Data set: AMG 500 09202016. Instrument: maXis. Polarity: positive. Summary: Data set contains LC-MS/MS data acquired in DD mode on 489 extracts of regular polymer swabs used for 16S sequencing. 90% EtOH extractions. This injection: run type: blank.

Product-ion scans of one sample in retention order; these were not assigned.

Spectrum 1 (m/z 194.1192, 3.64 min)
over 50% at m/z 194.1191.
20 to 50% at m/z 135.0443.
5 to 20% at m/z 107.0498; 107.9757; 133.0790; 170.9781; 172.9760.

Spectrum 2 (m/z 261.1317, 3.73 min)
over 50% at m/z 261.1317.
5 to 20% at m/z 130.0768; 149.1048; 203.0668; 255.0808; 259.0681.

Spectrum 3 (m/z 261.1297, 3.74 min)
over 50% at m/z 261.1311.
5 to 20% at m/z 230.0115; 234.1192; 237.1119; 248.9701; 255.9953; 258.8838.

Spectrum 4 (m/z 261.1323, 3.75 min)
over 50% at m/z 261.1316.
5 to 20% at m/z 184.0569; 195.9708; 198.1834; 199.1724; 233.9001; 252.1546.
up to 5% at m/z 243.0496.

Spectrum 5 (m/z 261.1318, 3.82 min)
over 50% at m/z 261.1328.
5 to 20% at m/z 129.8776; 193.8763; 201.8576; 216.0106; 231.2571.

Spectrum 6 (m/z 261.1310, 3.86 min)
over 50% at m/z 130.0671; 232.9158; 244.9993.

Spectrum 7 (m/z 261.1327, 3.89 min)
over 50% at m/z 261.1303.
5 to 20% at m/z 231.9244.
up to 5% at m/z 259.1620.

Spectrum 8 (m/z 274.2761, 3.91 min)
over 50% at m/z 274.2755.
5 to 20% at m/z 81.0693; 85.0990; 213.0108; 224.1564.
up to 5% at m/z 88.0732.

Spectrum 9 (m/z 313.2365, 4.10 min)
over 50% at m/z 313.2405.
20 to 50% at m/z 91.0499; 236.1639; 266.2820; 267.2384; 311.1411.
5 to 20% at m/z 95.0888; 125.0951; 152.1521; 250.9918; 256.1300; 284.1483; 288.9212; 311.2124.

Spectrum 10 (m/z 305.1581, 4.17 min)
over 50% at m/z 305.1585.
20 to 50% at m/z 122.0229; 303.1454.
5 to 20% at m/z 133.0659; 170.0898; 193.1364; 231.1563; 247.0866.

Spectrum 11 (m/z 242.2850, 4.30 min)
over 50% at m/z 242.2874.
5 to 20% at m/z 97.1038; 145.0450; 174.9063; 184.8938; 218.9305; 226.1809.

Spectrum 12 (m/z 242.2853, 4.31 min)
over 50% at m/z 242.2867.
5 to 20% at m/z 85.1029; 205.1542.
up to 5% at m/z 129.9758; 181.9245; 184.8853; 201.1907.

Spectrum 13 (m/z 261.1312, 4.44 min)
over 50% at m/z 261.1322.
5 to 20% at m/z 83.0743; 219.0114; 228.8915; 259.1208.
up to 5% at m/z 88.0748.

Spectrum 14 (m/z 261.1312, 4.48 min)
over 50% at m/z 261.1289.
5 to 20% at m/z 114.1288; 115.0769; 139.0234; 184.9301; 199.1793; 231.2482; 249.9050; 259.1258.

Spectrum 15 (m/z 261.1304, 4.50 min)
over 50% at m/z 261.1302.
5 to 20% at m/z 84.0852; 129.0539; 156.1801; 173.0950; 231.2560.
up to 5% at m/z 259.1139.

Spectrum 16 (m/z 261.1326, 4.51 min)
over 50% at m/z 261.1334.
5 to 20% at m/z 161.1375; 200.1504; 206.8887; 235.8685; 250.0421; 259.1187.
up to 5% at m/z 231.8963.

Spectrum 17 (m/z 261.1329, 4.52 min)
over 50% at m/z 217.1503; 236.8876; 243.8848; 258.1364.
20 to 50% at m/z 163.8256; 228.2802.

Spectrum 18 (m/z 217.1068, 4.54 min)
over 50% at m/z 217.1059.
5 to 20% at m/z 198.1830.
up to 5% at m/z 80.9472; 194.9791.

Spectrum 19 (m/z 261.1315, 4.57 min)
over 50% at m/z 261.1318.
5 to 20% at m/z 101.0238; 149.1308; 255.9334; 259.1246.
up to 5% at m/z 256.9340.

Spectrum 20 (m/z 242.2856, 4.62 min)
over 50% at m/z 242.2861.
5 to 20% at m/z 81.0696; 85.1000.
up to 5% at m/z 235.9429.

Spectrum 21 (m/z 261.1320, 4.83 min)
over 50% at m/z 261.1343.
5 to 20% at m/z 169.1256; 186.9927; 198.1846; 226.9008.
up to 5% at m/z 242.2126.

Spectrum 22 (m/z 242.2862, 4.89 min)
over 50% at m/z 242.2866.
5 to 20% at m/z 85.0987; 99.1190; 155.1470; 202.0787.

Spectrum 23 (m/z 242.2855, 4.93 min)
over 50% at m/z 242.2865.
5 to 20% at m/z 196.1362.
up to 5% at m/z 142.0667.

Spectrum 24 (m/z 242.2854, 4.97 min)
over 50% at m/z 242.2868.
5 to 20% at m/z 79.0559; 85.1001; 88.0766; 151.0384; 187.1475.

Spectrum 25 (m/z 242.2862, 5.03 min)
over 50% at m/z 242.2868.
5 to 20% at m/z 241.1353; 241.2955.
up to 5% at m/z 242.2373.

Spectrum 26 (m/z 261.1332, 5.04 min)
over 50% at m/z 261.1305.
5 to 20% at m/z 114.0878; 159.1178; 164.9185; 203.0678; 259.1071.

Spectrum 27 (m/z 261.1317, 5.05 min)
over 50% at m/z 261.1346.
5 to 20% at m/z 204.8669; 256.8890.

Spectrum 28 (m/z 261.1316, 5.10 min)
over 50% at m/z 261.1309.
5 to 20% at m/z 102.0917; 199.1685.

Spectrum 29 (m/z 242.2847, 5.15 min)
over 50% at m/z 242.2871.
5 to 20% at m/z 85.1013; 169.9687.
up to 5% at m/z 170.0112.

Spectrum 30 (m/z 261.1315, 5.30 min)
over 50% at m/z 261.1316.
5 to 20% at m/z 119.0809; 190.9180; 237.8662; 244.1811; 259.1243.

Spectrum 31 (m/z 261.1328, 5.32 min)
over 50% at m/z 261.1327.
5 to 20% at m/z 78.0150; 153.0475; 198.1840; 221.1545; 237.8866; 241.2788; 244.1195.

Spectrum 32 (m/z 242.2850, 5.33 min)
over 50% at m/z 242.2877.
5 to 20% at m/z 85.1017.
up to 5% at m/z 95.0864; 99.1166.

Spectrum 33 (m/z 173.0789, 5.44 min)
over 50% at m/z 173.0811.
5 to 20% at m/z 103.0743.

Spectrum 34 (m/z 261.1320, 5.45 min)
over 50% at m/z 261.1330.
5 to 20% at m/z 177.1672; 204.1144; 215.1905; 243.1956.

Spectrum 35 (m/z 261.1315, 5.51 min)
over 50% at m/z 261.1328.
5 to 20% at m/z 166.9157; 174.8555; 226.8826; 259.1104.
up to 5% at m/z 220.8718.

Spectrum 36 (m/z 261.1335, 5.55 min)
over 50% at m/z 261.1326.
5 to 20% at m/z 80.9495; 201.1052; 237.8897.
up to 5% at m/z 216.1363.

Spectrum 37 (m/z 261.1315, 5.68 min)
over 50% at m/z 261.1307.
5 to 20% at m/z 155.9739.

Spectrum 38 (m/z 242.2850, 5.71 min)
over 50% at m/z 242.2865.
5 to 20% at m/z 125.1322; 145.9812; 226.2123.
up to 5% at m/z 85.1030.

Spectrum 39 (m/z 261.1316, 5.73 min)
over 50% at m/z 261.1300.
5 to 20% at m/z 90.0822; 175.1076; 189.1039; 259.1228.
up to 5% at m/z 80.9497.

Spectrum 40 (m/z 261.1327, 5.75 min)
over 50% at m/z 261.1319.
5 to 20% at m/z 162.9214; 189.1022; 198.1923.
up to 5% at m/z 241.1735.

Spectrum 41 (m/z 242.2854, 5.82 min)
over 50% at m/z 242.2861.
5 to 20% at m/z 95.3528; 226.1785; 240.1672.
up to 5% at m/z 223.4731.

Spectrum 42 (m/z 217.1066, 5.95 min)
over 50% at m/z 217.1038.
5 to 20% at m/z 163.1467; 200.0822.

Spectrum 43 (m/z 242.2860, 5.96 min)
over 50% at m/z 242.2845.
5 to 20% at m/z 85.1001.

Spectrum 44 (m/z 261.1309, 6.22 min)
over 50% at m/z 261.1301.
5 to 20% at m/z 191.8749; 259.1202.

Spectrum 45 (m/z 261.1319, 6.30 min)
over 50% at m/z 261.1282.
5 to 20% at m/z 124.0878; 147.0487; 155.1078; 259.1137.

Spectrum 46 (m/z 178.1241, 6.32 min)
over 50% at m/z 178.1224.
5 to 20% at m/z 139.0939.
up to 5% at m/z 149.4543.

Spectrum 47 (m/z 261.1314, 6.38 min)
over 50% at m/z 261.1344.
5 to 20% at m/z 244.1739; 259.1170.

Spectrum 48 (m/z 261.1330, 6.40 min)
over 50% at m/z 261.1320.
5 to 20% at m/z 155.9766; 218.1636; 222.0495; 259.1120.

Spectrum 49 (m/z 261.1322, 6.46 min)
over 50% at m/z 261.1339.
5 to 20% at m/z 259.1163.

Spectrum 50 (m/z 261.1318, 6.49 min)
over 50% at m/z 261.1303.
5 to 20% at m/z 136.0896; 200.2018; 238.8815; 242.8787; 259.1236; 259.1542.

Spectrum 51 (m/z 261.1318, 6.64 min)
over 50% at m/z 261.1320.
5 to 20% at m/z 203.2205.
up to 5% at m/z 107.0481; 136.0578; 202.9287; 219.0283.
